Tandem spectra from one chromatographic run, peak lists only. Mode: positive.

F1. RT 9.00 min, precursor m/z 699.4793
<peaks>
(699.4792, 100)
(447.2957, 4)
(117.0929, 4)
(621.4233, 3)
(389.2471, 3)
(505.3373, 3)
(175.1333, 2)
(184.0722, 2)
(679.4584, 2)
(233.1736, 2)
(680.4656, 2)
(186.1250, 2)
(157.1219, 2)
(563.3829, 2)
(311.2939, 2)
(331.2109, 1)
(157.1036, 1)
(349.1825, 1)
(313.2062, 1)
(337.1133, 1)
(506.3311, 1)
(255.1584, 1)
(622.4132, 1)
</peaks>

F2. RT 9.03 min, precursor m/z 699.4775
<peaks>
(699.4772, 100)
(447.2933, 5)
(389.2524, 4)
(563.3795, 3)
(505.3340, 3)
(175.1334, 2)
(621.4138, 2)
(117.0927, 2)
(679.4633, 2)
(331.2028, 2)
(233.1723, 2)
(186.1255, 2)
(401.2340, 2)
(448.3013, 1)
(157.1033, 1)
(371.2435, 1)
(696.4617, 1)
(184.0751, 1)
(337.1055, 1)
(313.1943, 1)
(176.1362, 1)
(349.1815, 1)
(311.2973, 1)
(697.4233, 1)
(506.3412, 1)
(487.3281, 1)
(215.1517, 1)
(115.0740, 1)
(445.2784, 1)
</peaks>

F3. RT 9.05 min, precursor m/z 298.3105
<peaks>
(298.3105, 100)
(71.0863, 4)
</peaks>

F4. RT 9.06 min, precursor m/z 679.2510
<peaks>
(365.1366, 100)
(337.1044, 52)
(366.1394, 25)
(338.1076, 12)
(117.0916, 3)
(367.1440, 3)
(175.1316, 2)
(677.4649, 2)
(87.0417, 2)
(157.1222, 2)
(108.0864, 1)
</peaks>

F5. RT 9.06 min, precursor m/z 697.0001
<peaks>
(447.2913, 100)
(117.0912, 96)
(505.3327, 78)
(389.2533, 70)
(693.4490, 65)
(175.1320, 63)
(233.1717, 56)
(621.4176, 48)
(563.3769, 43)
(679.4597, 41)
(694.4516, 38)
(157.1233, 34)
(331.2120, 32)
(313.1953, 25)
(186.1220, 25)
(157.1045, 25)
(337.1068, 23)
(115.0743, 22)
(506.3479, 21)
(695.4744, 20)
(255.1581, 20)
(448.2952, 19)
(503.3211, 19)
(99.0787, 17)
(693.3873, 16)
(561.3580, 15)
</peaks>

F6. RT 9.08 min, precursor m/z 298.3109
<peaks>
(298.3108, 100)
(233.9003, 3)
</peaks>

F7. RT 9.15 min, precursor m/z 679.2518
<peaks>
(365.1361, 100)
(337.1049, 45)
(366.1389, 20)
(338.1078, 9)
(677.4476, 3)
(367.1441, 2)
(243.0986, 1)
</peaks>

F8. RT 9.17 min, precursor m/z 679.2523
<peaks>
(365.1364, 100)
(337.1045, 49)
(366.1403, 22)
(338.1073, 10)
(367.1453, 2)
(677.4493, 2)
(243.0984, 2)
(337.0421, 1)
(157.1214, 1)
</peaks>

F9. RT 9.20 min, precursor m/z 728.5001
<peaks>
(728.4997, 100)
(184.0730, 9)
(389.2487, 6)
(117.0905, 6)
(447.2892, 5)
(563.3727, 4)
(175.1324, 4)
(505.3334, 3)
(186.1228, 3)
(724.9683, 3)
(725.4677, 3)
(157.1064, 3)
(621.4156, 3)
(337.1019, 2)
(725.9852, 2)
(679.4629, 2)
(726.4968, 2)
(233.1752, 2)
(599.4300, 2)
(429.2878, 2)
(503.3175, 2)
(564.3854, 1)
(725.8271, 1)
(115.0768, 1)
(99.0783, 1)
(87.0402, 1)
(331.2086, 1)
(726.1750, 1)
(291.2183, 1)
(255.1564, 1)
</peaks>

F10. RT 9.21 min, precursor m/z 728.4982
<peaks>
(728.4987, 100)
(184.0738, 7)
(389.2513, 5)
(117.0910, 4)
(563.3759, 4)
(447.2931, 4)
(175.1331, 3)
(505.3297, 3)
(621.4157, 3)
(725.4780, 3)
(724.9631, 3)
(679.4587, 3)
(186.1231, 3)
(506.3394, 2)
(157.1030, 2)
(233.1712, 2)
(157.1207, 2)
(448.3014, 1)
(365.1397, 1)
(313.1975, 1)
(337.1047, 1)
(725.9750, 1)
(99.0797, 1)
(255.1532, 1)
(331.2161, 1)
(445.2741, 1)
(503.3187, 1)
(371.2414, 1)
(603.4147, 1)
</peaks>

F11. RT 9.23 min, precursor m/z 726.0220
<peaks>
(117.0906, 100)
(186.1245, 79)
(447.2945, 78)
(505.3351, 74)
(157.1044, 70)
(175.1312, 64)
(389.2507, 64)
(724.4700, 63)
(563.3787, 55)
(99.0804, 47)
(233.1765, 44)
(679.4626, 43)
(621.4138, 41)
(313.1988, 40)
(622.4237, 39)
(723.3983, 29)
(115.0751, 29)
(680.4693, 25)
(215.1436, 25)
(273.1909, 21)
(506.3337, 20)
(564.3842, 19)
(448.2990, 18)
(108.0848, 18)
(487.3224, 18)
(291.2200, 18)
(724.4022, 18)
(176.1344, 16)
(337.1055, 16)
(244.1685, 16)
(619.4018, 16)
(331.2099, 15)
(118.0942, 15)
(599.4269, 14)
(561.3691, 13)
</peaks>

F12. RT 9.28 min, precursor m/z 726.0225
<peaks>
(337.1047, 100)
(117.0897, 57)
(447.2924, 56)
(175.1325, 53)
(563.3785, 48)
(505.3322, 44)
(389.2526, 36)
(157.1214, 30)
(621.4209, 30)
(186.1237, 28)
(99.0800, 27)
(115.0744, 26)
(679.4583, 25)
(233.1744, 25)
(313.1988, 22)
(338.1050, 21)
(622.4194, 19)
(680.4595, 17)
(723.4540, 14)
(506.3370, 14)
(724.4724, 12)
(291.2106, 10)
(331.2143, 9)
(564.3772, 9)
(448.2938, 9)
(215.1454, 9)
(81.0304, 9)
(87.0460, 8)
(677.4293, 8)
(723.3950, 8)
(371.2389, 7)
(724.3788, 7)
</peaks>

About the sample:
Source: Homo sapiens
Instrument: maXis
Study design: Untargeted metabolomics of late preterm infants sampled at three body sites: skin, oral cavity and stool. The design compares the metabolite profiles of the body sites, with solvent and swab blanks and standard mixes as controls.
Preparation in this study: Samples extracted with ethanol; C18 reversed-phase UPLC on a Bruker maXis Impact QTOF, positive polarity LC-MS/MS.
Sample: clinical group: healthy late preterm infant; method: C18 RP-UPLC maXis Impact positive mode; material: feces
